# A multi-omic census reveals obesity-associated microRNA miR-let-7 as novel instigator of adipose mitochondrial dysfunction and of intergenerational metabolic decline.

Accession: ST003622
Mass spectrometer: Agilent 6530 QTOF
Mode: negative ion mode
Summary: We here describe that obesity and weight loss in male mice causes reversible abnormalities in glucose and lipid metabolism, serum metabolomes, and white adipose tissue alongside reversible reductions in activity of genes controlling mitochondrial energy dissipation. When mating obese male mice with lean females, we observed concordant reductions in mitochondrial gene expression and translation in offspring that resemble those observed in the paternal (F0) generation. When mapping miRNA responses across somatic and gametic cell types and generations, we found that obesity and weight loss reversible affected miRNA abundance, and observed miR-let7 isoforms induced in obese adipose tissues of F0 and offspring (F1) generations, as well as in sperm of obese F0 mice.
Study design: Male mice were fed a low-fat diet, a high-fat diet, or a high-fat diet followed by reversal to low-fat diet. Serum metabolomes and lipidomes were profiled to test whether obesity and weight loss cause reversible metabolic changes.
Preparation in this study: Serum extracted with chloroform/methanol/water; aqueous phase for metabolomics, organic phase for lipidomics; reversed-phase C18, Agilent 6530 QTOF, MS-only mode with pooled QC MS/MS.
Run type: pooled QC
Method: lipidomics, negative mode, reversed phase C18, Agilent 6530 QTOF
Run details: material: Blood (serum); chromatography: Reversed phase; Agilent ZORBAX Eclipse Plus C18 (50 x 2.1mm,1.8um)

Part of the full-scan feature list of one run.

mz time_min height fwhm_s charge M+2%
334.075 0.09 9.4e2 12 - -
301.003 0.10 1.0e3 4 - -
240.975 0.10 9.9e2 5 - -
221.019 0.12 1.3e3 3 - -
983.012 0.13 9.6e2 11 - -
440.998 0.14 9.8e2 5 - -
311.169 0.14 9.4e2 10 - -
377.095 0.16 1.1e3 6 - -
217.123 0.17 2.0e3 6 - -
306.027 0.17 1.4e3 9 - -
197.049 0.18 1.2e3 8 - -
335.034 0.18 1.3e3 12 - -
455.013 0.19 9.8e2 10 - -
101.003 0.20 2.2e3 10 - -
195.081 0.22 1.2e3 5 - -
353.200 0.23 1.7e3 7 - -
397.227 0.23 1.2e3 4 - -
455.111 0.24 1.5e3 4 - -
195.992 0.24 1.0e3 12 - -
223.141 0.25 1.1e3 2 - -
377.089 0.25 1.0e3 4 - -
181.072 0.27 1.3e3 3 - -
138.019 0.27 1.2e3 5 - -
440.997 0.27 1.0e3 5 - -
113.071 0.51 1.4e3 6 - -
982.991 0.68 1.2e3 28 - -
113.070 0.68 1.4e3 6 - -
1200.783 0.74 1.7e3 2 - -
1336.755 0.74 9.4e2 2 - -
130.944 0.75 1.5e3 1 - -
240.975 0.75 1.2e3 5 - -
197.963 0.75 2.0e3 6 - -
374.993 0.75 1.4e3 3 - -
805.984 0.75 1.3e3 1 - -
146.970 0.75 9.6e2 2 - -
218.931 0.76 2.0e3 2 - -
675.430 0.77 1.6e3 3 1 -
265.150 0.77 1.5e3 3 - -
311.171 0.77 1.1e3 2 - -
607.359 0.77 1.1e3 3 - -
313.078 0.77 1.8e3 3 - -
234.975 0.77 1.4e3 6 - -
871.515 0.77 1.3e3 3 1 55
403.208 0.77 1.0e3 2 - -
447.236 0.77 9.8e2 3 - -
456.997 0.77 9.2e2 6 - -
169.123 0.78 1.6e3 4 - -
134.865 0.78 1.2e3 5 - -
249.148 0.78 1.1e3 4 - -
563.335 0.78 9.9e2 3 - -
257.176 0.78 2.2e3 4 - -
501.300 0.78 1.7e3 3 - -
215.034 0.78 1.7e3 5 - -
309.193 0.78 1.4e3 2 - -
113.990 0.78 1.2e3 6 - -
453.284 0.78 1.1e3 3 - -
239.126 0.78 2.0e3 2 - -
276.993 0.78 1.1e3 3 - -
154.999 0.78 9.7e2 3 - -
219.006 0.78 9.5e2 5 - -
179.059 0.79 1.2e3 2 - -
158.126 0.79 1.0e3 3 - -
113.071 0.79 2.0e3 5 - -
809.512 0.79 1.4e3 5 1 -
446.202 0.79 1.1e3 3 - -
113.103 0.79 1.0e3 3 - -
543.353 0.80 1.6e3 5 1 -
374.999 0.80 1.1e3 2 - -
853.539 0.80 9.2e2 4 - -
138.020 0.80 9.4e2 4 - -
407.192 0.80 9.0e2 4 - -
281.247 0.80 1.8e3 5 - -
221.016 0.80 1.2e3 4 - -
295.226 0.81 2.0e3 5 - -
499.171 0.81 2.0e3 6 - -
293.052 0.81 1.5e3 5 - -
239.061 0.81 1.3e3 5 - -
326.183 0.81 1.3e3 4 - -
283.263 0.81 1.0e3 5 - -
155.003 0.81 1.0e3 2 - -
686.317 0.81 9.2e2 4 - -
253.216 0.81 1.6e3 6 - -
221.021 0.81 1.1e3 2 - -
61.989 0.82 1.7e3 17 - -
527.318 0.82 1.4e3 4 - -
377.159 0.82 1.1e3 3 - -
277.182 0.82 2.2e3 5 - -
218.934 0.82 1.6e3 6 - -
276.991 0.82 1.4e3 5 - -
573.326 0.82 1.3e3 14 - -
224.025 0.82 1.3e3 7 - -
150.999 0.82 9.1e2 6 - -
225.003 0.82 1.9e3 5 - -
309.182 0.82 1.1e3 2 - -
733.441 0.82 1.1e3 3 1 -
777.456 0.82 9.7e2 2 1 -
625.163 0.83 2.1e3 5 - -
600.336 0.83 1.3e3 2 - -
962.023 0.84 1.7e3 4 - -
337.207 0.84 1.5e3 6 - -
742.440 0.84 9.7e2 2 - -
405.189 0.84 9.0e2 1 - -
1162.181 0.84 2.1e3 3 - -
1246.183 0.85 1.1e3 3 - -
963.005 0.85 1.9e3 6 - -
1214.177 0.85 1.1e3 6 - -
291.008 0.85 1.1e3 4 - -
1081.978 0.85 9.0e2 2 - -
1024.037 0.85 1.8e3 6 - -
996.009 0.86 2.2e3 6 - -
989.132 0.86 1.3e3 6 - -
985.230 0.86 1.1e3 2 - -
981.719 0.86 2.1e3 8 - -
600.331 0.86 1.8e3 10 - -
215.038 0.86 1.0e3 10 - -
1092.136 0.87 1.2e3 5 - -
545.014 0.87 1.1e3 16 - -
1186.149 0.87 1.0e3 6 - -
959.990 0.87 9.2e2 6 - -
174.002 0.87 2.0e3 13 - -
253.142 0.87 1.8e3 9 - -
986.015 0.87 1.2e3 5 - -
634.332 0.92 1.6e3 9 - -
116.972 0.92 1.6e3 10 - -
195.138 0.92 1.6e3 9 - -
689.175 0.92 1.2e3 10 - -
374.996 0.92 1.0e3 8 - -
601.349 0.92 9.7e2 13 - -
306.025 0.98 1.2e3 18 - -
269.087 0.98 1.4e3 28 - -
609.358 0.98 9.8e2 7 - -
101.004 0.99 1.3e3 8 - -
630.386 0.99 1.3e3 5 - -
325.197 0.99 1.2e3 4 - -
309.176 0.99 1.2e3 10 - -
450.261 0.99 1.2e3 6 - -
653.298 0.99 1.2e3 3 - -
753.188 0.99 1.2e3 5 - -
733.468 0.99 1.1e3 3 - -
197.052 0.99 1.1e3 8 - -
224.023 0.99 1.0e3 5 - -
824.357 0.99 9.7e2 8 - -
505.265 0.99 2.1e3 5 - -
291.006 0.99 1.6e3 10 - -
375.181 0.99 1.5e3 20 1 -
172.032 0.99 1.4e3 14 - -
341.112 0.99 1.4e3 11 - -
563.331 0.99 1.3e3 8 - -
113.989 0.99 1.3e3 16 - -
353.217 0.99 1.2e3 8 - -
335.033 0.99 1.1e3 19 - -
556.310 0.99 1.1e3 3 - -
197.048 0.99 1.1e3 7 - -
236.972 0.99 9.2e2 10 - -
379.246 1.00 1.9e3 5 1 -
253.033 1.00 1.5e3 4 - -
388.252 1.00 1.3e3 2 - -
283.033 1.00 1.1e3 1 - -
605.343 1.00 1.1e3 4 - -
292.027 1.00 1.1e3 5 - -
300.011 1.00 1.0e3 7 - -
143.024 1.00 1.8e3 17 - -
291.199 1.00 1.7e3 22 - -
235.169 1.00 1.5e3 4 - -
760.335 1.00 1.3e3 3 - -
209.154 1.00 1.2e3 7 - -
689.426 1.00 1.2e3 3 - -
237.150 1.00 1.6e3 5 - -
155.000 1.00 1.2e3 9 - -
217.122 1.00 1.1e3 4 - -
283.260 1.00 9.5e2 3 - -
555.319 1.00 9.2e2 5 - -
708.351 1.01 1.6e3 9 - -
221.021 1.01 1.3e3 15 - -
568.327 1.03 1.8e3 12 1 -
301.002 1.03 1.6e3 6 - -
185.154 1.03 1.5e3 9 - -
598.347 1.03 9.8e2 8 - -
742.352 1.04 1.9e3 12 - -
579.609 1.04 1.4e3 3 - -
283.032 1.04 9.8e2 15 - -
818.337 1.04 9.7e2 9 - -
303.159 1.04 9.6e2 6 - -
709.354 1.04 9.2e2 11 - -
559.295 1.04 1.1e3 7 - -
1203.672 1.04 9.8e2 8 1 -
564.328 1.05 1.7e3 11 - -
1179.678 1.05 1.3e3 8 1 -
150.999 1.05 1.0e3 16 - -
505.276 1.07 1.4e3 5 - -
608.352 1.07 1.4e3 6 - -
425.231 1.07 1.3e3 6 - -
760.337 1.07 1.2e3 7 1 -
483.244 1.09 1.2e3 5 - -
221.154 1.11 1.7e3 10 - -
730.414 1.11 9.9e2 8 - -
528.308 1.11 1.8e3 9 - -
351.214 1.11 1.8e3 7 - -
321.219 1.11 1.4e3 5 - -
253.031 1.11 1.3e3 8 - -
